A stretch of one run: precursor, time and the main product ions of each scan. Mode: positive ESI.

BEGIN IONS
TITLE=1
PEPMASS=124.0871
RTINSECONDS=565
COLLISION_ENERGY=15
103.098 50
104.858 72
105.989 70
107.916 45
110.086 100
111.919 93
113.920 52
114.095 87
115.005 80
121.938 35
END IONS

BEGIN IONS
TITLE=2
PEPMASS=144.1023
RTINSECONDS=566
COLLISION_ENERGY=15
103.955 24
144.100 79
144.103 100
END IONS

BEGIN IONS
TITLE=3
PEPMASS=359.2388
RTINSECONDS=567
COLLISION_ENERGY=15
156.085 9
167.059 15
169.890 15
182.082 19
204.075 14
205.082 10
207.812 11
325.168 18
343.378 10
359.240 100
END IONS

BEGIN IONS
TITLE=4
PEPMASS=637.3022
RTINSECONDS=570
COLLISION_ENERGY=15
130.927 3
132.986 2
255.231 27
269.250 3
275.057 2
282.872 3
283.263 100
305.055 2
309.932 2
311.289 8
311.297 11
311.337 3
315.199 3
337.022 5
371.361 2
393.979 2
424.743 3
495.428 2
496.861 3
583.612 2
613.188 2
637.300 4
END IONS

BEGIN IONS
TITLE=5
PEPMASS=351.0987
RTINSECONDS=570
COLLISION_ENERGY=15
107.086 13
115.094 7
147.923 7
148.086 14
184.885 15
185.889 8
225.170 13
227.029 7
231.121 9
241.192 12
296.711 9
305.871 8
311.212 8
311.249 35
311.256 100
312.254 17
312.262 4
312.773 7
313.256 9
336.156 7
338.335 10
END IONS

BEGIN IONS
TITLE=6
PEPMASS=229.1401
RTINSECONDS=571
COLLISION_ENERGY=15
100.955 18
132.062 22
142.051 22
146.083 23
147.093 34
148.087 29
160.090 100
160.115 19
170.083 36
172.024 22
202.120 18
END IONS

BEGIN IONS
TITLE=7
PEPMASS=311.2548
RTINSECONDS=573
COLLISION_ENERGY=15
111.887 18
128.101 15
132.042 18
132.055 18
136.934 19
137.840 18
139.828 17
142.043 16
144.996 19
147.059 25
147.929 18
183.118 21
194.854 16
231.064 18
244.859 16
246.266 19
248.879 14
263.136 16
273.168 27
290.868 17
308.857 21
311.252 100
END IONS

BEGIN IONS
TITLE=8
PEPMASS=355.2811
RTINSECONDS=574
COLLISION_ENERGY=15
172.115 6
175.068 6
191.768 3
200.859 5
206.111 5
215.078 5
227.107 2
251.130 3
254.152 4
270.113 7
285.124 5
313.263 5
341.079 4
345.758 5
355.281 100
END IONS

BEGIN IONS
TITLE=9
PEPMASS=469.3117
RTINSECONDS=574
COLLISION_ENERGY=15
106.087 46
152.959 42
198.965 67
200.862 33
254.059 44
262.995 37
280.148 44
294.100 38
296.897 33
325.269 37
333.162 54
335.186 29
346.791 79
346.920 42
387.176 73
393.142 31
405.140 100
408.455 42
422.999 44
434.279 83
463.296 38
467.460 38
END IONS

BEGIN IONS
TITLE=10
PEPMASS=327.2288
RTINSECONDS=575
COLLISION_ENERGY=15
179.116 46
183.041 35
184.884 33
207.758 25
215.892 100
217.891 37
218.886 30
256.231 26
266.120 46
268.260 39
287.096 42
END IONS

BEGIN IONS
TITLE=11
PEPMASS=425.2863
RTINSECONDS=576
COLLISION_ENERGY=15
137.884 8
140.141 8
146.846 7
174.980 6
186.966 7
195.971 7
204.904 6
228.108 7
233.098 7
242.882 8
252.094 6
258.245 7
280.217 7
281.861 7
300.974 6
328.802 8
339.356 8
366.362 9
379.313 7
385.461 8
406.994 7
425.286 100
END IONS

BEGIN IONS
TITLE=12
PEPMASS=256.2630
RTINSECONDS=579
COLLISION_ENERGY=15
107.066 49
131.075 100
138.998 54
146.060 65
149.121 68
151.055 43
171.076 89
190.161 51
215.169 38
END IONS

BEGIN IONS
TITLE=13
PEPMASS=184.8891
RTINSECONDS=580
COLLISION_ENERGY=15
144.081 75
148.097 56
156.081 100
END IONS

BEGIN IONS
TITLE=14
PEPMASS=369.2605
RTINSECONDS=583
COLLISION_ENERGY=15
144.101 33
146.107 60
186.091 60
207.033 30
218.046 34
232.810 37
233.054 37
320.912 100
329.249 21
335.063 30
341.829 47
354.343 26
369.264 53
END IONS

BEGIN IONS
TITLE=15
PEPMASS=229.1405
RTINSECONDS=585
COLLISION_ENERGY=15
104.052 35
106.047 39
145.076 34
147.115 48
148.087 100
161.073 35
173.090 31
174.128 35
177.959 37
181.850 33
187.120 37
190.109 44
197.108 72
END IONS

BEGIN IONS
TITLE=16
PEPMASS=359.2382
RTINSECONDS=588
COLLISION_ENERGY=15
112.051 4
119.086 7
172.113 6
180.080 5
184.090 4
184.891 11
198.868 5
212.125 13
217.886 5
232.814 11
251.901 6
259.108 4
268.142 9
305.172 6
313.108 9
320.779 4
340.357 6
341.079 5
359.240 100
END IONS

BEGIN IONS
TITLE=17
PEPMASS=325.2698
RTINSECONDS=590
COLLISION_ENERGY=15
154.968 20
168.053 33
172.975 40
184.208 20
186.225 41
192.075 20
194.941 32
199.991 36
200.865 36
201.864 28
206.083 17
210.093 14
215.892 49
231.087 21
268.303 17
281.114 18
281.295 17
282.202 16
325.271 100
END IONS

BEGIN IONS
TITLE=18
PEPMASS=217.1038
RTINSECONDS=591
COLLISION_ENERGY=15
101.893 35
110.071 95
134.096 47
148.088 42
167.002 37
168.102 35
172.140 100
173.119 53
174.105 74
176.116 41
176.121 73
178.089 95
187.127 70
192.174 88
END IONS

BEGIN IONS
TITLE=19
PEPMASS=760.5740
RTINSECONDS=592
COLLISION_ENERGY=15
161.021 76
182.155 64
205.044 62
216.836 73
223.094 64
292.794 60
299.054 71
299.080 69
378.900 56
403.084 58
462.731 62
525.271 60
540.799 73
542.769 60
566.516 100
592.431 62
593.367 58
595.355 87
624.075 93
645.810 87
647.014 58
758.851 69
END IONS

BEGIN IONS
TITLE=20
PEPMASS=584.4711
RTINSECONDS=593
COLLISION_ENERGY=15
101.972 51
148.003 52
169.070 53
181.871 50
197.158 61
209.879 47
220.905 65
230.054 52
287.324 53
320.098 100
324.310 49
349.348 47
384.042 66
409.151 62
421.284 55
436.042 66
447.113 55
466.655 67
468.767 67
470.530 47
536.704 50
584.466 76
END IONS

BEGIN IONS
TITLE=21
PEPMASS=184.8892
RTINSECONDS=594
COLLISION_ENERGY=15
100.111 100
131.319 69
END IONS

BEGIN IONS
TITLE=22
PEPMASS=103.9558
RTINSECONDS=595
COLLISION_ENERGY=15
102.503 100
END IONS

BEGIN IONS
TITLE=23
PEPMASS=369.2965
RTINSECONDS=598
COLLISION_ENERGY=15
134.978 11
147.117 12
160.825 23
184.891 12
224.112 11
226.048 10
250.969 10
255.237 10
329.204 13
369.299 100
END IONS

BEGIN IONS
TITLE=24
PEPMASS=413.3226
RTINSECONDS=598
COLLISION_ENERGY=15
128.062 15
169.087 10
184.891 7
215.110 8
268.987 16
274.793 7
312.289 10
326.964 8
356.306 7
367.299 7
413.325 100
END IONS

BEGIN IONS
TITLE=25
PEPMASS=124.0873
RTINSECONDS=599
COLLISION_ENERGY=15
122.429 92
124.087 100
124.091 31
END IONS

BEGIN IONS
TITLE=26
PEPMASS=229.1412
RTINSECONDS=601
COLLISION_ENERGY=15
103.143 44
106.064 47
127.152 67
128.048 43
131.087 41
132.143 60
141.064 51
141.145 60
144.082 47
145.159 49
146.081 50
158.969 100
171.871 76
198.243 89
199.170 62
199.874 53
205.965 39
209.126 39
213.057 61
217.745 40
224.914 47
229.143 57
END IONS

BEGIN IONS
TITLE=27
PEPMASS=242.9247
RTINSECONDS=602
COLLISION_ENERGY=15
117.059 28
124.087 57
135.055 56
147.092 25
148.113 39
177.146 44
187.124 51
198.130 36
204.122 39
212.875 30
215.152 100
END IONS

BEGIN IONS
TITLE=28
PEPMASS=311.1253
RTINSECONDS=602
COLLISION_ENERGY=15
117.065 53
124.088 50
132.067 82
158.157 91
167.991 46
185.106 100
200.864 44
212.131 59
268.261 68
270.162 79
271.155 85
297.134 44
END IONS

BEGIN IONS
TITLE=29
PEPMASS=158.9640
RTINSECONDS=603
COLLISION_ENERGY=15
114.093 55
122.991 100
123.079 53
131.086 39
132.079 53
146.086 58
END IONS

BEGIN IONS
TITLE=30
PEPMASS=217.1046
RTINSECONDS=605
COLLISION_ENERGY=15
104.853 49
105.961 49
106.899 52
106.980 46
108.849 44
112.029 56
115.132 54
118.061 48
128.106 46
130.028 54
147.976 46
157.874 84
161.062 74
171.886 57
179.853 54
181.796 64
187.854 54
197.823 69
199.913 72
206.033 100
214.201 52
215.105 52
END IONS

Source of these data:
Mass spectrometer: Waters SYNAPT G2-S
